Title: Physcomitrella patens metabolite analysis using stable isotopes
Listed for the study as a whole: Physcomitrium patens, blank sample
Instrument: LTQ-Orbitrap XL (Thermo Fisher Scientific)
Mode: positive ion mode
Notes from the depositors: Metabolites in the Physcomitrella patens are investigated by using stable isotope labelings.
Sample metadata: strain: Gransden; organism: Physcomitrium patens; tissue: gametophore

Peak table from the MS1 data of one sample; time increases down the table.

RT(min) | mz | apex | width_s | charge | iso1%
0.37 | 113.964 | 1.1e5 | 40 | - | -
0.41 | 110.020 | 1.6e5 | 11 | - | -
0.41 | 154.990 | 1.3e5 | 24 | 1 | 4
0.74 | 110.020 | 1.5e5 | 72 | - | -
0.81 | 158.949 | 2.4e4 | 45 | - | -
1.11 | 122.964 | 2.9e4 | 94 | - | -
1.30 | 171.149 | 1.5e5 | 47 | - | -
1.49 | 154.990 | 8.0e4 | 72 | - | -
1.49 | 113.964 | 7.8e4 | 18 | - | -
1.53 | 158.949 | 2.0e4 | 20 | - | -
1.75 | 171.149 | 1.4e5 | 14 | - | -
1.87 | 113.964 | 6.9e4 | 32 | - | -
2.06 | 171.149 | 1.5e5 | 47 | - | -
2.33 | 199.975 | 1.5e5 | 44 | - | -
2.78 | 176.032 | 3.0e4 | 163 | - | -
2.99 | 227.983 | 7.2e4 | 69 | - | -
3.07 | 199.988 | 1.0e5 | 25 | - | -
3.53 | 204.027 | 5.9e4 | 176 | - | -
3.70 | 208.191 | 2.3e4 | 231 | - | -
3.87 | 171.149 | 1.3e5 | 52 | - | -
4.18 | 262.172 | 4.2e4 | 153 | - | -
4.18 | 276.970 | 2.3e4 | 169 | - | -
4.26 | 158.003 | 1.7e5 | 26 | - | -
4.26 | 171.149 | 1.3e5 | 15 | - | -
4.26 | 227.035 | 3.0e4 | 77 | - | -
4.26 | 249.970 | 2.3e4 | 183 | - | -
4.26 | 250.991 | 2.1e4 | 221 | - | -
4.30 | 250.051 | 5.4e4 | 92 | - | -
4.30 | 268.061 | 2.4e4 | 89 | - | -
4.39 | 279.004 | 3.7e4 | 92 | - | -
4.39 | 233.980 | 2.4e4 | 166 | - | -
4.43 | 191.954 | 3.6e4 | 119 | - | -
4.48 | 154.119 | 6.8e4 | 157 | - | -
4.52 | 230.985 | 2.8e4 | 175 | - | -
4.67 | 158.003 | 1.3e5 | 44 | - | -
4.67 | 209.052 | 2.8e4 | 13 | - | -
4.67 | 151.028 | 2.5e4 | 9 | - | -
4.67 | 151.043 | 2.4e4 | 9 | - | -
4.67 | 151.027 | 2.3e4 | 9 | - | -
4.67 | 202.038 | 2.1e4 | 11 | - | -
4.67 | 151.044 | 2.0e4 | 9 | - | -
4.70 | 272.942 | 1.5e5 | 13 | 1 | 14
4.70 | 282.006 | 1.4e5 | 11 | - | -
4.70 | 200.973 | 1.2e5 | 7 | - | -
4.70 | 105.003 | 1.2e5 | 9 | 1 | 11
4.70 | 296.966 | 1.1e5 | 11 | 1 | 17
4.70 | 309.975 | 1.1e5 | 7 | 1 | 35
4.70 | 158.012 | 1.1e5 | 11 | - | -
4.70 | 157.015 | 1.1e5 | 9 | 1 | 9
4.70 | 125.986 | 1.1e5 | 7 | - | -
4.70 | 167.013 | 9.7e4 | 13 | - | -
4.70 | 267.929 | 9.5e4 | 9 | - | -
4.70 | 283.026 | 8.4e4 | 7 | - | -
4.70 | 423.955 | 8.2e4 | 7 | - | -
4.70 | 187.082 | 8.2e4 | 11 | - | -
4.70 | 114.988 | 7.8e4 | 9 | - | -
4.70 | 308.955 | 7.4e4 | 9 | - | -
4.70 | 218.984 | 7.3e4 | 7 | - | -
4.70 | 126.999 | 6.8e4 | 13 | 1 | 11
4.70 | 170.066 | 6.7e4 | 9 | - | -
4.70 | 337.969 | 6.5e4 | 7 | 1 | 19
4.70 | 192.062 | 6.4e4 | 11 | 1 | 10
4.70 | 258.990 | 6.2e4 | 11 | 1 | 24
4.70 | 268.948 | 6.1e4 | 7 | - | -
4.70 | 171.043 | 5.8e4 | 9 | - | -
4.70 | 239.967 | 5.6e4 | 9 | - | -
4.70 | 425.952 | 5.6e4 | 7 | - | -
4.70 | 304.089 | 5.5e4 | 13 | - | -
4.70 | 240.979 | 5.3e4 | 11 | 1 | 21
4.70 | 281.944 | 5.2e4 | 9 | - | -
4.70 | 152.032 | 4.9e4 | 11 | - | -
4.70 | 283.007 | 4.7e4 | 9 | - | -
4.70 | 424.956 | 4.7e4 | 7 | - | -
4.70 | 170.047 | 4.6e4 | 9 | - | -
4.70 | 141.006 | 4.5e4 | 13 | 1 | 11
4.70 | 174.025 | 4.5e4 | 9 | - | -
4.70 | 418.070 | 4.4e4 | 7 | - | -
4.70 | 284.003 | 4.2e4 | 9 | - | -
4.70 | 382.928 | 4.1e4 | 7 | - | -
4.70 | 295.969 | 4.0e4 | 7 | - | -
4.70 | 139.527 | 4.0e4 | 9 | - | -
4.70 | 169.026 | 4.0e4 | 15 | - | -
4.70 | 201.974 | 3.6e4 | 7 | - | -
4.70 | 228.108 | 3.5e4 | 11 | - | -
4.70 | 254.987 | 3.5e4 | 7 | - | -
4.70 | 155.030 | 3.5e4 | 11 | - | -
4.70 | 254.942 | 3.2e4 | 9 | - | -
4.70 | 157.017 | 3.2e4 | 9 | - | -
4.70 | 269.011 | 3.1e4 | 9 | - | -
4.70 | 244.947 | 3.1e4 | 11 | - | -
4.70 | 270.946 | 3.1e4 | 7 | - | -
4.70 | 283.941 | 3.0e4 | 9 | - | -
4.70 | 130.522 | 3.0e4 | 9 | - | -
4.70 | 202.971 | 3.0e4 | 7 | - | -
4.70 | 198.042 | 3.0e4 | 9 | - | -
4.70 | 182.962 | 2.9e4 | 7 | - | -
4.70 | 286.958 | 2.9e4 | 7 | - | -
4.70 | 146.030 | 2.8e4 | 9 | - | -
4.70 | 273.950 | 2.8e4 | 13 | - | -
4.70 | 269.949 | 2.7e4 | 7 | - | -
4.70 | 290.012 | 2.6e4 | 13 | - | -
4.70 | 285.024 | 2.5e4 | 7 | - | -
4.70 | 340.917 | 2.5e4 | 9 | - | -
4.70 | 220.981 | 2.4e4 | 7 | - | -
4.70 | 187.056 | 2.3e4 | 7 | - | -
4.70 | 215.993 | 2.3e4 | 11 | - | -
4.70 | 197.986 | 2.3e4 | 13 | - | -
4.70 | 294.931 | 2.2e4 | 9 | - | -
4.70 | 349.919 | 2.2e4 | 7 | - | -
4.70 | 186.036 | 2.1e4 | 15 | - | -
4.70 | 269.994 | 2.1e4 | 7 | - | -
4.70 | 219.984 | 2.1e4 | 7 | - | -
4.70 | 188.632 | 2.1e4 | 13 | - | -
4.70 | 112.068 | 2.1e4 | 13 | - | -
4.70 | 188.625 | 2.0e4 | 13 | - | -
4.70 | 188.636 | 2.0e4 | 15 | - | -
4.70 | 170.049 | 2.0e4 | 7 | - | -
4.70 | 188.628 | 2.0e4 | 16 | - | -
4.70 | 354.960 | 2.0e4 | 9 | - | -
4.73 | 194.975 | 1.3e5 | 11 | - | -
4.73 | 153.948 | 1.2e5 | 11 | - | -
4.73 | 140.962 | 7.1e4 | 11 | - | -
4.73 | 181.988 | 6.9e4 | 11 | 1 | 9
4.73 | 145.009 | 5.3e4 | 15 | - | -
4.73 | 122.532 | 3.5e4 | 13 | - | -
4.73 | 171.992 | 3.0e4 | 11 | - | -
4.73 | 102.034 | 2.4e4 | 9 | - | -
4.73 | 151.029 | 2.3e4 | 9 | - | -
4.73 | 151.041 | 2.2e4 | 9 | - | -
4.73 | 341.924 | 2.2e4 | 9 | - | -
4.73 | 161.011 | 2.1e4 | 13 | - | -
4.73 | 240.917 | 2.0e4 | 9 | - | -
4.76 | 167.963 | 2.2e4 | 9 | - | -
4.76 | 126.937 | 2.2e4 | 11 | - | -
4.79 | 110.020 | 2.6e4 | 35 | - | -
4.86 | 244.166 | 9.8e4 | 11 | 1 | 10
4.94 | 199.975 | 7.8e4 | 30 | 1 | 5
4.94 | 172.956 | 3.6e4 | 32 | - | -
4.94 | 191.954 | 3.6e4 | 32 | - | -
4.98 | 154.119 | 4.7e4 | 21 | - | -
5.02 | 158.949 | 2.4e4 | 30 | - | -
5.06 | 186.956 | 1.3e5 | 15 | 1 | 3
5.06 | 320.229 | 5.5e4 | 15 | 1 | 14
5.06 | 279.004 | 4.0e4 | 28 | - | -
5.10 | 262.172 | 3.0e4 | 19 | - | -
5.10 | 209.964 | 2.8e4 | 28 | - | -
5.14 | 250.051 | 5.6e4 | 30 | - | -
5.14 | 227.035 | 3.9e4 | 28 | - | -
5.14 | 268.061 | 2.5e4 | 28 | - | -
5.14 | 130.086 | 2.2e4 | 12 | - | -
5.18 | 176.032 | 2.2e4 | 30 | - | -
5.22 | 201.993 | 6.2e4 | 9 | - | -
5.22 | 203.997 | 2.7e4 | 9 | - | -
5.26 | 164.074 | 1.4e5 | 13 | - | -
5.30 | 223.876 | 1.4e5 | 19 | - | -
5.30 | 352.816 | 1.3e5 | 19 | - | -
5.30 | 391.799 | 1.1e5 | 19 | - | -
5.30 | 307.837 | 1.0e5 | 19 | - | -
5.30 | 202.030 | 9.5e4 | 9 | - | -
5.30 | 520.739 | 7.9e4 | 17 | - | -
5.30 | 436.778 | 7.3e4 | 19 | - | -
5.30 | 140.011 | 7.2e4 | 11 | - | -
5.30 | 156.077 | 7.2e4 | 20 | - | -
5.30 | 280.818 | 5.7e4 | 19 | - | -
5.32 | 475.760 | 9.8e4 | 17 | - | -
5.32 | 727.645 | 8.0e4 | 15 | - | -
5.32 | 811.606 | 7.4e4 | 15 | - | -
5.32 | 510.784 | 5.4e4 | 10 | - | -
5.32 | 477.759 | 5.1e4 | 17 | - | -
5.32 | 729.643 | 5.1e4 | 15 | - | -
5.32 | 772.624 | 5.0e4 | 15 | - | -
5.32 | 594.745 | 4.8e4 | 8 | - | -
5.32 | 688.662 | 4.7e4 | 15 | - | -
5.32 | 209.105 | 4.3e4 | 19 | - | -
5.32 | 532.703 | 4.2e4 | 17 | - | -
5.32 | 426.822 | 3.7e4 | 8 | - | -
5.32 | 534.701 | 3.2e4 | 15 | - | -
5.32 | 448.741 | 3.1e4 | 17 | - | -
5.32 | 786.585 | 2.7e4 | 15 | - | -
5.32 | 543.747 | 2.7e4 | 13 | - | -
5.32 | 606.699 | 2.6e4 | 15 | - | -
5.32 | 258.899 | 2.4e4 | 8 | - | -
5.32 | 522.737 | 2.3e4 | 17 | - | -
5.32 | 354.814 | 2.3e4 | 8 | - | -
5.32 | 364.780 | 2.3e4 | 17 | - | -
5.35 | 643.683 | 8.1e4 | 15 | - | -
5.35 | 429.240 | 6.9e4 | 22 | 1 | 24
5.35 | 782.638 | 6.5e4 | 11 | - | -
5.35 | 678.707 | 5.8e4 | 8 | - | -
5.35 | 192.910 | 5.3e4 | 13 | - | -
5.35 | 820.623 | 5.1e4 | 6 | - | -
5.35 | 846.629 | 4.5e4 | 8 | - | -
5.35 | 930.591 | 4.5e4 | 8 | - | -
5.35 | 847.090 | 4.5e4 | 11 | - | -
5.35 | 897.566 | 4.4e4 | 15 | - | -
5.35 | 737.661 | 4.0e4 | 8 | - | -
5.35 | 989.545 | 3.9e4 | 8 | 1 | 77
5.35 | 290.836 | 3.9e4 | 13 | - | -
5.35 | 719.150 | 3.8e4 | 11 | - | -
5.35 | 979.529 | 3.8e4 | 15 | - | -
